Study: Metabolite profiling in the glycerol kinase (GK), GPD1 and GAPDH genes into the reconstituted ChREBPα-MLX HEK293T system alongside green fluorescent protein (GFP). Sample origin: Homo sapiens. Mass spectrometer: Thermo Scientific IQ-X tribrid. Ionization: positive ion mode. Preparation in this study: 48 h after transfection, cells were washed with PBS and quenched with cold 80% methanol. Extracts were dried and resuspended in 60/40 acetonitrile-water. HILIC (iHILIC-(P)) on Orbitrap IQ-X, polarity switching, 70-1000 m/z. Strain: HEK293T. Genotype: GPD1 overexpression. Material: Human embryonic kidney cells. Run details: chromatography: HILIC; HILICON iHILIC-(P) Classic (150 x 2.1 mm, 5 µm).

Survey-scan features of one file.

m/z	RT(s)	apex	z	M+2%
243.159	91	7.9e5	-	-
220.134	91	7.8e5	-	-
241.144	91	6.7e5	1	-
183.102	92	2.9e6	1	-
276.145	92	8.8e5	-	-
766.539	94	1.0e6	1	-
750.544	94	8.8e5	1	-
724.529	94	8.7e5	1	-
716.524	94	7.2e5	1	-
744.555	94	7.2e5	1	-
748.529	94	7.0e5	1	-
124.087	95	7.4e5	-	-
128.954	97	6.3e6	-	-
104.107	97	4.7e6	-	-
114.066	97	3.7e6	1	-
144.928	97	2.4e6	-	-
168.946	97	1.6e6	-	-
234.918	97	1.5e6	-	-
274.911	97	9.3e5	-	-
132.077	97	9.1e5	1	-
162.113	97	8.5e5	-	-
393.287	98	1.3e6	-	-
226.181	98	7.0e5	-	-
431.096	100	8.0e5	-	-
794.606	101	8.6e5	1	-
792.591	101	8.5e5	1	-
267.159	101	8.3e5	1	-
281.150	101	7.3e5	-	-
834.601	101	6.9e5	1	-
832.586	101	6.9e5	1	-
786.601	103	1.4e7	1	17
784.585	103	3.3e6	1	-
782.569	103	3.3e6	1	-
744.591	103	2.3e6	1	-
808.585	103	2.0e6	1	-
810.600	103	1.2e6	1	-
806.570	103	1.2e6	1	-
772.585	103	1.1e6	1	-
780.553	103	1.0e6	1	-
239.128	103	9.6e5	1	-
768.590	103	9.3e5	1	-
253.144	103	8.7e5	1	-
770.606	103	8.2e5	1	-
772.622	103	8.1e5	1	-
213.112	103	7.0e5	-	-
742.575	103	6.8e5	1	-
732.554	104	3.7e7	1	12
760.585	104	3.2e7	1	12
758.570	104	1.8e7	1	-
704.523	104	7.3e6	1	-
706.538	104	6.8e6	1	10
730.539	104	5.1e6	1	-
718.575	104	4.6e6	1	13
746.606	104	3.1e6	1	11
746.570	104	2.8e6	1	14
274.165	104	2.7e6	-	-
309.227	104	2.5e6	-	-
272.149	104	1.6e6	-	-
716.560	104	1.5e6	1	-
718.539	104	1.4e6	1	-
756.554	104	1.3e6	1	-
754.537	104	1.2e6	1	-
211.133	104	1.0e6	1	-
81.394	104	8.3e5	-	-
692.559	104	7.2e5	1	-
690.544	104	7.0e5	-	-
678.507	106	3.1e6	1	10
269.139	106	1.3e6	1	-
260.149	106	1.3e6	-	-
288.181	106	1.0e6	1	-
255.123	106	1.0e6	-	-
223.133	106	8.9e5	-	-
286.165	106	7.4e5	-	-
251.185	107	2.9e6	-	-
97.065	107	1.9e6	1	-
123.081	107	1.4e6	1	-
209.117	107	1.2e6	1	-
318.192	107	1.1e6	1	-
283.154	107	9.0e5	1	-
197.117	107	8.3e5	1	-
153.091	107	7.4e5	-	-
195.138	107	6.9e5	-	-
139.075	107	6.8e5	-	-
290.160	109	5.7e6	1	-
169.086	109	2.2e6	1	-
227.128	109	1.3e6	1	-
183.102	110	2.5e6	1	-
304.176	110	1.8e6	1	-
241.144	110	1.4e6	1	24
355.064	110	1.0e6	1	-
155.107	110	9.2e5	1	-
276.181	110	8.7e5	-	-
348.202	110	7.6e5	1	-
703.575	112	2.0e6	1	10
115.075	112	1.7e6	1	-
701.560	112	1.5e6	1	-
185.081	112	1.0e6	-	-
209.139	112	1.0e6	-	-
482.325	112	8.9e5	1	-
267.134	112	7.9e5	1	-
193.144	113	2.0e6	-	-
438.299	113	1.3e6	1	-
152.071	113	1.2e6	1	-
260.167	113	1.0e6	-	-
480.309	115	2.4e6	1	-
212.057	115	2.1e6	1	8
454.294	116	1.3e6	1	-
388.255	116	1.1e6	-	-
219.113	116	1.0e6	1	-
344.229	118	3.6e6	1	-
292.176	118	8.3e5	-	-
300.202	119	8.0e6	1	-
283.175	119	5.1e6	1	-
104.107	119	1.3e6	-	-
196.097	121	2.6e6	-	-
434.340	121	7.4e5	1	-
239.149	122	2.5e7	1	1
522.356	122	1.5e7	1	-
256.176	122	6.9e6	1	-
524.371	122	3.7e6	1	-
480.346	122	1.7e6	1	-
283.123	122	1.5e6	1	-
544.339	122	1.4e6	1	-
560.312	122	8.3e5	1	-
510.392	122	7.5e5	1	-
314.181	124	1.7e6	1	-
191.092	124	8.4e5	-	-
261.131	124	7.9e5	-	-
297.155	124	6.8e5	-	-
508.377	125	9.6e5	1	-
534.296	125	8.7e5	1	9
518.322	125	7.6e5	1	18
195.123	127	1.3e8	1	1
496.340	127	1.9e7	1	4
212.149	127	8.4e6	1	-
133.086	127	6.7e6	1	-
494.325	127	5.3e6	1	-
177.112	127	3.2e6	-	-
148.043	127	3.1e6	1	5
217.105	127	1.8e6	1	-
300.290	127	1.3e6	1	-
233.079	127	1.2e6	-	-
107.070	127	8.6e5	-	-
144.066	128	7.6e6	1	-
138.091	128	5.5e6	1	-
482.361	128	4.3e6	1	-
468.309	130	3.7e6	1	-
229.155	130	3.2e6	1	-
253.129	131	4.8e6	1	-
270.155	131	2.9e6	-	-
326.208	131	1.4e6	1	3
139.050	131	6.9e5	-	-
151.097	133	4.8e7	1	-
271.075	133	1.2e7	1	4
168.123	133	1.1e7	1	6
89.060	133	7.0e6	1	-
209.102	133	5.7e6	-	-
146.027	133	2.6e6	1	4
130.086	133	2.6e6	1	-
267.146	133	1.2e6	-	-
215.139	133	8.7e5	1	-
124.087	134	8.1e5	1	-
104.071	139	1.1e6	-	-
118.086	140	9.2e5	-	-
123.055	144	3.0e6	-	-
146.027	150	1.5e6	1	4
123.055	152	2.5e7	1	-
124.059	152	1.9e6	1	-
271.075	153	3.9e6	1	4
298.097	156	9.7e6	1	4
168.066	158	5.2e6	1	-
150.055	158	1.8e6	1	-
209.102	164	2.1e6	1	-
167.093	164	1.6e6	1	-
215.139	167	1.6e6	1	-
90.055	167	6.6e5	1	-
170.081	170	1.8e8	1	1
152.071	170	1.2e7	1	-
397.178	170	3.0e6	1	3
347.141	170	2.1e6	1	-
260.186	170	1.8e6	1	-
396.182	170	8.8e5	-	-
220.123	170	8.2e5	-	-
252.109	191	1.4e6	1	2
118.123	200	1.2e6	1	-
246.170	205	2.9e7	1	1
114.067	205	1.3e6	-	-
220.123	208	8.6e5	-	-
220.118	212	6.1e7	1	1
242.100	212	3.6e6	1	1
202.108	212	1.1e6	1	3
258.074	212	7.0e5	1	8
240.102	216	2.1e6	1	2
171.149	216	1.0e6	1	-
134.118	221	1.6e7	1	-
244.155	221	1.8e6	1	-
135.121	221	1.0e6	1	-
171.077	225	7.5e6	1	-
104.071	225	1.1e6	-	-
112.051	229	1.8e6	1	27
268.104	229	1.6e6	1	2
258.109	229	1.2e6	1	-
165.076	231	1.0e6	1	-
305.125	231	9.9e5	1	-
86.060	231	9.1e5	1	-
182.102	231	7.1e5	1	-
198.088	232	2.7e7	1	-
146.081	232	1.3e6	1	-
156.066	232	1.3e6	1	-
232.144	232	8.5e5	-	-
141.066	234	6.2e7	1	-
186.087	234	8.0e5	-	-
232.154	237	1.3e8	1	1
136.062	237	6.5e6	1	-
180.102	237	1.4e6	1	-
371.168	237	9.0e5	1	-
114.066	238	5.3e7	1	-
215.139	238	5.8e6	1	-
115.070	238	2.4e6	-	-
328.140	238	1.5e6	1	3
227.125	240	7.9e6	1	-
114.068	241	9.1e5	1	3
352.166	246	2.1e6	1	2
477.205	251	8.4e6	1	8
515.161	251	1.2e6	1	17
499.187	251	7.0e5	1	9
277.062	252	7.4e6	1	10
261.088	252	3.2e6	1	4
137.046	252	6.7e5	1	-
166.073	253	3.4e6	1	-
171.113	253	2.5e6	1	-
104.071	253	1.9e6	1	-
217.119	255	1.4e6	-	-
197.129	255	1.1e6	1	-
228.099	256	1.3e7	1	1
294.155	256	2.7e6	1	2
207.113	258	1.9e6	1	-
158.118	261	3.2e7	1	-
130.050	261	1.7e6	-	-
187.108	261	9.0e5	-	-
198.088	262	4.5e6	1	-
241.080	262	2.3e6	1	-
219.098	264	2.4e7	1	1
257.054	264	3.8e6	1	7
173.129	264	3.1e6	1	-
202.071	264	1.6e6	1	-
184.061	264	8.1e5	-	-
201.087	264	8.0e5	-	-
239.106	265	5.5e7	1	5
121.084	265	2.4e6	-	-
218.149	267	8.4e5	-	-
166.086	270	2.8e8	1	-
218.139	270	1.4e8	1	1
120.081	270	8.3e7	1	-
121.084	270	7.4e6	1	-
404.186	270	4.0e6	1	6
149.060	271	4.0e6	1	-
131.049	271	2.3e6	1	-
103.054	271	2.1e6	1	-
167.083	271	9.5e5	-	-
141.066	273	4.9e6	1	-
189.087	274	3.2e6	1	-
123.055	274	6.9e5	-	-
229.155	277	1.5e6	1	-
241.155	278	7.1e5	-	-
178.087	283	8.2e6	1	-
112.051	285	1.3e7	1	-
144.102	285	8.3e6	1	-
455.189	285	2.9e6	1	4
466.197	285	7.6e5	1	4
157.061	286	1.6e6	1	-
200.128	286	9.5e5	1	6
76.076	288	1.7e6	1	-
198.088	291	1.5e6	1	-
148.097	291	1.5e6	1	-
104.071	291	1.5e6	-	-
191.085	291	9.4e5	1	5
152.071	291	7.6e5	1	3
106.086	292	4.6e6	1	-
276.181	292	9.3e5	1	-
232.118	292	9.1e5	1	-
86.096	294	4.1e6	-	-
130.086	295	2.5e6	1	-
212.095	298	3.5e6	1	6
257.054	298	1.8e6	1	9
159.113	298	1.6e6	1	-
370.201	298	1.0e6	1	-
241.080	298	8.9e5	-	-
132.102	300	1.7e8	1	-
86.097	300	4.9e7	1	-
162.076	300	2.1e7	1	1
133.105	300	1.3e7	1	-
339.338	300	3.7e6	1	3
87.100	300	2.9e6	1	-
116.071	300	1.7e6	1	-
262.165	304	3.0e6	1	-
118.082	304	1.1e6	-	-
118.086	306	1.6e8	1	-
235.166	306	3.0e7	1	1
118.091	307	1.6e6	-	-
321.202	309	6.5e6	1	-
204.114	309	1.4e6	-	-
204.123	310	3.8e8	1	1
145.050	310	2.3e6	1	-
407.239	310	1.8e6	1	-
85.028	310	1.7e6	-	-
205.121	310	1.6e6	-	-
204.134	312	3.6e6	-	-
204.132	312	3.0e6	-	-
186.113	312	1.1e6	1	-
204.108	312	9.8e5	-	-
204.141	312	8.9e5	-	-
130.086	312	7.3e5	-	-
132.106	315	2.0e6	-	-
86.099	315	1.2e6	-	-
86.098	315	1.1e6	-	-
132.102	318	1.7e8	1	-
86.096	318	5.8e7	1	-
133.105	318	1.2e7	1	-
114.066	323	1.5e6	-	-
102.055	323	1.1e6	-	-
212.095	324	1.4e7	1	4
204.087	324	9.9e5	-	-
150.059	326	8.1e7	1	5
133.032	326	1.7e7	1	4
104.053	326	9.2e6	1	4
148.043	326	1.5e6	1	12
217.119	326	1.4e6	1	-
104.071	326	1.2e6	-	-
228.100	327	2.0e7	1	1
189.087	327	1.0e7	1	1
172.061	327	2.3e6	1	-
187.108	327	2.0e6	1	-
114.066	327	1.8e6	1	-
306.077	327	7.6e5	1	-
213.124	329	1.9e6	1	-
171.113	329	1.5e6	1	-
177.070	329	1.3e6	1	6
248.150	330	1.2e7	1	1
186.113	332	2.3e6	1	-
112.051	335	3.4e6	1	-
244.093	335	2.5e6	1	-
138.055	335	1.4e6	-	-
205.097	336	3.1e7	1	1
188.071	336	1.9e7	1	-
130.050	336	3.1e6	1	-
159.092	336	2.5e6	1	-
243.053	336	2.3e6	1	7
160.108	339	2.3e6	1	2
232.118	341	2.3e6	1	1
280.140	341	2.1e6	1	-
223.108	341	1.4e6	1	-
104.071	342	6.6e6	1	-
170.118	342	1.1e6	1	-
262.129	342	7.7e5	1	-
205.083	344	2.2e6	1	-
188.056	344	7.6e5	1	-
178.087	345	5.4e6	1	-
157.061	347	7.9e6	1	1
258.109	348	1.6e6	1	-
148.097	350	3.1e6	1	-
713.068	350	2.2e6	1	88
711.071	350	2.0e6	1	-
184.072	350	1.5e6	1	-
709.074	350	1.1e6	1	-
717.062	350	1.1e6	1	42
204.135	350	8.2e5	1	-
194.048	351	8.2e6	1	4
155.011	351	1.3e6	1	-
99.044	351	9.3e5	-	-
117.055	351	8.2e5	1	-
166.073	353	4.3e6	1	-
135.065	353	1.3e6	1	-
153.076	353	1.0e6	1	-
175.058	353	6.9e5	-	-
218.114	356	7.2e5	1	-
130.086	358	4.1e6	1	-
144.102	358	6.9e5	1	-
118.086	359	9.1e7	1	-
72.081	359	2.4e7	1	-
119.090	359	5.3e6	1	-
175.072	359	2.9e6	1	-
158.045	359	9.5e5	1	-
240.109	361	2.0e6	1	-
118.089	361	1.0e6	1	39
213.027	364	8.2e5	-	-
116.071	365	1.3e9	1	-
117.074	365	7.2e7	1	1
70.065	365	7.0e7	1	-
388.129	365	3.5e6	1	-
127.050	365	1.9e6	-	-
203.139	365	1.5e6	-	-
144.982	365	1.3e6	-	-
278.065	365	1.2e6	-	-
160.097	365	1.1e6	-	-
116.401	365	8.8e5	-	-
266.056	365	6.8e5	-	-
116.071	366	1.1e9	1	1
194.048	366	2.6e6	-	-
368.167	366	1.6e6	-	-
